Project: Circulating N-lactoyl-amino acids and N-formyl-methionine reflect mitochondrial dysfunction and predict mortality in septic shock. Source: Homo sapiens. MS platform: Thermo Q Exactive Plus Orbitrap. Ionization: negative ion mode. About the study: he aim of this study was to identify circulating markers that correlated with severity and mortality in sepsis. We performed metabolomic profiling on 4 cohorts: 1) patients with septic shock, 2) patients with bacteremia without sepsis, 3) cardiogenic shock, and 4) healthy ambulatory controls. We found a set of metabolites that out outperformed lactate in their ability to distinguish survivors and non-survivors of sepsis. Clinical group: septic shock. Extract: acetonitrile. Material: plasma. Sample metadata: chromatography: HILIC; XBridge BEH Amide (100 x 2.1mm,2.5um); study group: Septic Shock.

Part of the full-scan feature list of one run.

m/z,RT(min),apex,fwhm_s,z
246.008,1.46,1.0e7,3,1
197.155,1.46,8.9e6,5,1
158.061,1.46,7.4e6,5,-
297.244,1.46,6.2e6,5,1
295.228,1.46,1.4e6,5,1
299.259,1.46,1.4e6,5,1
221.155,1.46,1.3e6,5,1
230.013,1.48,1.3e8,6,1
224.062,1.48,1.0e7,6,2
344.108,1.48,3.3e6,6,1
258.044,1.48,3.3e6,6,1
267.197,1.48,1.1e6,6,1
195.139,1.49,3.3e6,7,1
233.013,1.49,2.4e6,9,1
115.040,1.49,1.3e6,9,-
109.041,1.49,1.2e6,5,-
181.992,1.51,4.2e7,8,1
171.139,1.51,7.1e6,7,1
101.061,1.51,3.9e6,27,1
260.024,1.51,3.2e6,8,1
183.139,1.51,2.6e6,6,1
421.224,1.51,1.8e6,6,1
868.608,1.51,1.1e6,8,1
137.025,1.53,1.6e8,7,1
93.035,1.53,1.9e7,7,1
293.176,1.53,5.1e6,7,1
840.576,1.53,2.2e6,7,1
193.124,1.53,2.1e6,7,1
239.166,1.53,2.1e6,7,1
842.591,1.53,1.8e6,7,1
110.036,1.53,1.1e6,5,-
230.078,1.55,5.2e7,7,1
126.031,1.55,3.5e7,7,1
150.056,1.55,1.7e7,7,1
170.057,1.55,1.6e7,7,1
169.124,1.55,1.1e7,7,1
140.047,1.55,5.3e6,7,1
816.577,1.55,4.6e6,7,1
844.607,1.55,2.0e6,8,1
213.063,1.55,1.6e6,7,-
157.123,1.57,5.0e6,6,1
385.170,1.57,1.8e6,7,1
429.301,1.57,1.4e6,7,1
279.615,1.59,6.9e6,7,2
232.060,1.59,4.8e6,8,2
241.181,1.59,2.6e6,9,1
167.108,1.59,2.0e6,6,1
167.035,1.59,1.2e6,6,-
165.092,1.61,1.2e7,5,1
410.083,1.61,1.1e7,6,1
187.134,1.61,6.9e6,7,1
213.150,1.61,4.3e6,5,1
107.050,1.61,4.3e6,6,1
151.040,1.61,3.7e6,7,1
185.118,1.61,2.6e6,5,1
215.165,1.61,2.3e6,7,1
246.075,1.61,2.0e6,7,2
148.041,1.61,2.0e6,5,-
82.954,1.61,1.6e6,6,-
253.145,1.61,1.3e6,6,-
194.046,1.61,1.2e6,6,-
394.127,1.61,1.1e6,5,1
442.191,1.61,1.1e6,6,1
182.046,1.63,1.4e7,5,1
143.108,1.63,1.1e7,5,1
280.622,1.63,2.0e6,5,2
98.025,1.63,2.0e6,8,-
262.047,1.63,1.7e6,5,-
637.396,1.63,1.4e6,5,1
573.241,1.63,1.4e6,7,1
186.052,1.63,1.3e6,5,-
231.099,1.63,1.1e6,6,-
485.107,1.63,1.1e6,5,1
498.291,1.65,4.1e7,6,1
556.332,1.65,1.5e6,6,1
129.056,1.67,3.9e7,14,1
471.128,1.67,3.9e6,7,1
247.083,1.69,7.8e6,17,1
113.036,1.69,1.3e6,11,1
283.109,1.69,1.1e6,8,1
254.623,1.71,2.7e6,6,2
458.003,1.71,1.4e6,11,1
173.118,1.71,1.1e6,6,1
344.052,1.73,1.1e6,5,1
87.009,1.81,4.2e6,6,-
129.031,1.83,1.3e7,10,1
157.051,1.83,1.7e6,19,-
263.023,1.83,1.5e6,14,1
90.019,1.85,1.5e6,11,-
155.002,1.87,1.2e6,6,-
222.992,1.91,1.7e6,12,1
168.981,1.91,1.1e6,12,1
115.040,1.93,1.3e7,14,1
254.982,1.93,9.8e6,8,1
179.058,1.93,2.3e6,17,1
155.002,1.93,1.6e6,10,1
115.076,1.99,2.1e6,14,1
159.103,2.01,1.8e6,22,1
165.056,2.03,9.0e6,18,1
151.040,2.05,1.8e6,20,-
78.919,2.11,1.0e7,6,-
561.995,2.15,1.1e6,17,1
78.919,2.17,1.3e7,5,-
121.030,2.17,2.3e6,17,1
72.993,2.17,1.3e6,14,-
178.844,2.17,1.1e6,17,-
180.842,2.17,1.1e6,17,-
563.992,2.19,1.4e6,17,1
80.917,2.21,1.5e7,11,-
78.919,2.21,1.3e7,8,-
151.051,2.23,7.1e6,11,1
211.073,2.23,3.6e6,11,1
273.972,2.23,1.6e6,11,1
80.917,2.25,1.1e7,5,-
482.069,2.27,4.5e6,38,1
101.025,2.27,3.5e6,16,1
267.124,2.29,1.5e6,22,1
107.051,2.29,1.2e6,16,-
204.067,2.35,5.5e6,24,1
150.056,2.35,1.5e6,8,1
194.046,2.37,2.0e7,23,1
131.071,2.37,8.2e6,20,1
174.056,2.37,2.6e6,17,1
130.066,2.39,1.8e6,17,-
113.025,2.41,1.6e6,8,-
578.247,2.45,2.5e6,38,1
122.976,2.47,1.4e6,14,-
287.612,2.53,8.8e6,9,2
75.009,2.53,2.0e6,5,-
113.024,2.53,1.7e6,13,1
657.332,2.53,1.2e6,17,1
165.042,2.55,8.4e7,7,1
236.093,2.55,3.6e6,8,1
166.039,2.55,1.2e6,7,-
175.098,2.55,1.1e6,8,-
87.009,2.57,8.2e6,4,-
328.162,2.57,7.4e6,11,2
115.040,2.57,2.7e6,8,1
149.028,2.57,2.4e6,4,-
421.206,2.57,1.6e6,9,1
600.229,2.57,1.2e6,17,1
288.620,2.59,3.1e8,9,2
289.618,2.59,2.2e7,9,2
206.082,2.59,4.0e6,12,1
295.112,2.59,1.6e6,11,2
85.005,2.59,1.2e6,9,-
514.285,2.61,1.2e8,12,1
448.308,2.61,4.5e7,11,1
287.087,2.61,4.3e6,9,2
232.029,2.61,3.8e6,11,1
513.277,2.61,3.0e6,11,2
296.617,2.61,2.7e6,12,2
331.176,2.61,1.9e6,11,1
122.976,2.61,1.6e6,14,-
103.004,2.61,1.4e6,14,-
245.093,2.63,1.9e8,9,1
411.670,2.63,4.2e6,8,2
115.040,2.63,2.9e6,6,1
133.051,2.63,1.7e6,12,-
203.083,2.63,1.4e6,11,-
246.091,2.63,1.3e6,11,-
558.100,2.63,1.2e6,12,1
90.019,2.64,2.9e7,6,-
197.068,2.64,5.3e6,11,1
149.028,2.64,3.9e6,12,1
88.012,2.64,2.6e6,13,1
73.030,2.64,2.5e6,12,-
694.408,2.64,1.8e6,12,1
498.178,2.64,1.2e6,14,1
97.030,2.64,1.1e6,9,-
491.194,2.66,1.3e7,11,1
230.013,2.66,1.8e6,14,1
245.107,2.66,1.4e6,9,-
87.009,2.70,8.1e7,11,-
90.019,2.70,2.4e7,5,-
117.056,2.74,3.6e7,24,-
269.151,2.74,1.1e6,20,-
99.009,2.76,2.4e6,8,1
90.019,2.78,1.5e7,14,-
122.976,2.80,1.5e6,10,-
101.061,2.80,1.1e6,6,-
118.059,2.82,2.0e6,24,1
94.981,2.82,1.7e6,4,-
94.981,2.88,3.3e6,12,1
85.005,3.00,1.4e6,78,-
131.071,3.04,2.2e6,23,1
147.066,3.04,1.8e6,17,1
216.034,3.06,4.9e6,13,1
390.148,3.06,2.0e6,12,1
141.017,3.10,2.9e6,28,1
135.031,3.20,1.6e7,9,1
191.020,3.20,1.5e7,23,1
129.019,3.20,1.3e7,13,1
188.036,3.20,1.0e7,7,1
177.023,3.20,8.4e6,7,1
94.981,3.20,2.6e6,13,-
171.008,3.20,1.8e6,8,1
85.030,3.20,1.3e6,14,1
246.044,3.20,1.2e6,11,1
279.039,3.22,4.7e7,8,1
144.046,3.22,2.4e6,8,1
238.049,3.22,2.1e6,8,1
366.103,3.22,1.5e6,14,1
178.051,3.24,6.6e6,11,1
243.063,3.24,5.5e6,12,1
122.976,3.24,1.5e6,10,-
313.057,3.24,1.3e6,13,1
112.052,3.26,5.4e7,10,1
245.093,3.28,7.6e6,14,1
197.068,3.28,3.5e6,13,-
89.025,3.28,3.1e6,21,-
117.019,3.28,2.3e6,13,-
175.025,3.28,2.1e6,14,1
255.135,3.28,2.0e6,15,1
221.030,3.28,1.5e6,13,1
239.093,3.28,1.5e6,10,1
148.028,3.30,1.3e7,9,1
217.027,3.30,1.9e6,10,1
193.062,3.30,1.7e6,10,1
245.061,3.30,1.4e6,8,1
261.088,3.30,1.4e6,13,1
181.051,3.32,1.0e8,12,1
176.039,3.32,2.2e6,12,1
163.040,3.32,1.7e6,12,1
249.088,3.32,1.7e6,15,1
199.038,3.34,3.8e6,8,1
528.264,3.34,3.6e6,8,1
164.058,3.34,1.8e6,8,1
135.045,3.34,1.8e6,12,1
166.018,3.34,1.1e6,14,-
281.055,3.40,2.4e7,9,1
197.032,3.42,1.6e6,7,1
157.037,3.46,2.9e6,10,1
305.055,3.48,1.2e6,10,1
151.040,3.50,2.5e6,26,1
176.039,3.58,1.5e6,14,-
262.621,3.60,1.7e6,6,-
349.665,3.60,1.6e6,5,2
263.628,3.62,2.5e7,6,2
528.264,3.62,1.7e7,6,1
243.135,3.62,2.0e6,6,1
180.053,3.62,1.1e6,8,-
241.120,3.64,9.3e6,6,1
350.088,3.64,1.4e6,6,1
199.038,3.64,1.3e6,15,-
252.088,3.64,1.2e6,7,1
263.104,3.68,2.3e8,6,1
103.040,3.68,1.2e7,3,-
145.062,3.68,9.4e6,6,1
299.081,3.68,4.5e6,7,1
102.020,3.68,2.3e6,9,1
296.617,3.68,2.1e6,6,2
264.102,3.68,1.6e6,6,-
127.051,3.68,1.2e6,6,-
302.115,3.68,1.2e6,5,1
357.083,3.69,5.2e6,7,1
311.071,3.69,4.5e6,7,-
222.077,3.69,4.3e6,6,1
182.028,3.69,3.6e6,6,1
166.018,3.69,2.3e6,8,1
75.009,3.69,2.1e6,17,-
337.168,3.69,1.4e6,6,2
196.029,3.69,1.4e6,8,-
124.991,3.71,8.8e7,5,1
103.040,3.71,5.2e7,5,1
106.059,3.71,1.8e7,6,1
215.073,3.71,6.9e6,5,1
89.025,3.71,6.7e6,19,1
218.092,3.71,4.8e6,5,1
92.035,3.71,3.0e6,18,-
159.030,3.71,2.8e6,6,-
94.981,3.71,2.0e6,5,-
79.957,3.71,1.6e6,5,-
214.077,3.71,1.5e6,5,-
145.014,3.71,1.3e6,6,-
255.233,3.71,1.1e6,23,1
151.026,3.73,1.3e7,8,1
300.040,3.73,2.8e6,8,1
101.025,3.73,2.3e6,6,-
195.033,3.73,1.9e6,7,1
326.088,3.73,1.8e6,6,1
197.808,3.73,1.4e6,5,-
160.842,3.73,1.2e6,6,-
162.839,3.73,1.2e6,5,-
249.044,3.73,1.2e6,5,-
475.292,3.75,4.6e6,6,1
222.044,3.75,3.4e6,6,-
464.303,3.77,4.9e7,6,1
230.997,3.77,9.8e6,5,1
194.046,3.77,7.3e6,6,1
262.014,3.77,6.0e6,5,2
92.928,3.77,5.7e6,11,-
500.279,3.77,4.1e6,6,1
94.925,3.77,4.0e6,11,-
225.025,3.77,2.3e6,8,-
274.003,3.77,2.0e6,6,1
525.035,3.77,1.3e6,6,1
355.061,3.77,1.1e6,6,-
345.156,3.79,4.0e6,6,1
232.976,3.79,1.8e6,6,-
216.981,3.79,1.1e6,6,-
134.895,3.81,1.2e7,8,-
312.073,3.81,3.8e6,6,1
135.895,3.81,1.4e6,8,-
473.276,3.81,1.2e6,7,1
126.905,3.83,2.0e7,4,-
136.892,3.83,3.9e6,8,-
262.039,3.83,2.5e6,6,1
526.762,3.83,1.6e6,6,1
101.061,3.83,1.1e6,39,1
246.992,3.85,7.5e6,6,1
568.773,3.85,2.0e6,7,1
440.861,3.85,1.9e6,7,1
336.073,3.85,1.5e6,6,1
181.072,3.85,1.4e6,7,1
343.068,3.87,4.9e6,16,1
175.025,3.87,2.5e6,13,1
379.044,3.87,2.2e6,7,1
113.025,3.87,1.4e6,17,-
201.054,3.89,4.5e6,10,1
117.056,3.91,2.9e6,6,1
99.046,3.93,1.2e6,6,-
129.019,3.95,3.2e6,9,1
160.062,3.97,1.4e6,6,1
230.997,4.02,5.5e6,6,1
141.017,4.02,3.9e6,19,1
300.040,4.02,2.7e6,6,1
133.051,4.04,1.7e6,6,1
398.213,4.04,1.2e6,7,2
203.083,4.06,2.3e7,6,1
188.057,4.06,2.6e6,6,1
327.652,4.06,2.3e6,6,2
111.020,4.06,1.6e6,6,-
155.010,4.06,1.5e6,6,-
87.045,4.06,1.5e6,4,-
131.035,4.08,2.2e6,7,1
367.105,4.08,2.0e6,9,1
216.981,4.10,9.3e6,6,1
277.074,4.10,7.9e6,9,1
89.021,4.10,4.9e6,6,-
137.024,4.10,2.6e6,6,1
276.077,4.10,2.0e6,9,-
280.084,4.10,2.0e6,9,1
164.072,4.11,5.5e7,8,1
215.033,4.11,2.0e7,8,1
221.012,4.11,4.0e6,7,1
224.022,4.11,2.1e6,7,-
269.088,4.11,1.3e6,7,-
89.025,4.13,9.3e8,7,1
92.035,4.13,2.8e8,6,1
187.042,4.13,4.9e7,7,1
190.052,4.13,2.6e7,7,1
186.046,4.13,1.2e7,7,1
189.056,4.13,6.4e6,7,-
179.056,4.13,3.8e6,8,1
87.009,4.13,3.3e6,7,-
193.062,4.13,2.9e6,7,-
201.038,4.13,2.4e6,7,1
101.025,4.13,1.7e6,8,-
71.014,4.13,1.4e6,8,-
147.045,4.13,1.3e6,7,1
204.048,4.13,1.2e6,8,1
115.020,4.13,1.1e6,7,-
103.040,4.15,1.8e7,7,-
105.047,4.15,1.3e7,6,1
279.099,4.15,3.8e6,5,1
90.028,4.19,1.1e7,6,-
197.808,4.19,3.5e6,6,-
189.041,4.23,4.7e7,6,1
73.030,4.23,2.5e6,8,1
287.058,4.23,1.6e6,5,1
89.025,4.25,1.1e8,10,-
130.087,4.25,4.7e7,6,1
201.058,4.25,3.8e6,6,1
116.072,4.25,1.5e6,6,-
133.051,4.25,1.3e6,7,1
130.051,4.29,1.1e7,6,1
88.041,4.29,2.9e6,6,-
269.055,4.29,2.2e6,6,1
134.895,4.31,3.4e6,24,-
243.062,4.33,2.4e7,7,1
197.808,4.33,1.5e6,8,-
153.031,4.33,1.3e6,7,1
183.016,4.35,1.1e7,7,1
218.104,4.37,1.8e7,6,1
254.080,4.37,1.9e6,6,1
146.046,4.39,2.0e6,5,1
119.035,4.41,1.5e7,12,1
149.046,4.41,4.7e6,10,1
216.088,4.41,1.9e6,7,1
130.087,4.45,2.0e7,7,1
160.062,4.49,1.2e7,6,1
256.060,4.51,7.3e6,7,1
151.061,4.51,7.1e6,6,1
187.038,4.51,3.7e6,7,1
161.046,4.51,1.5e6,7,1
133.051,4.51,1.3e6,6,1
144.067,4.53,1.7e7,6,1
260.024,4.53,2.1e6,7,-
311.116,4.53,1.2e6,6,-
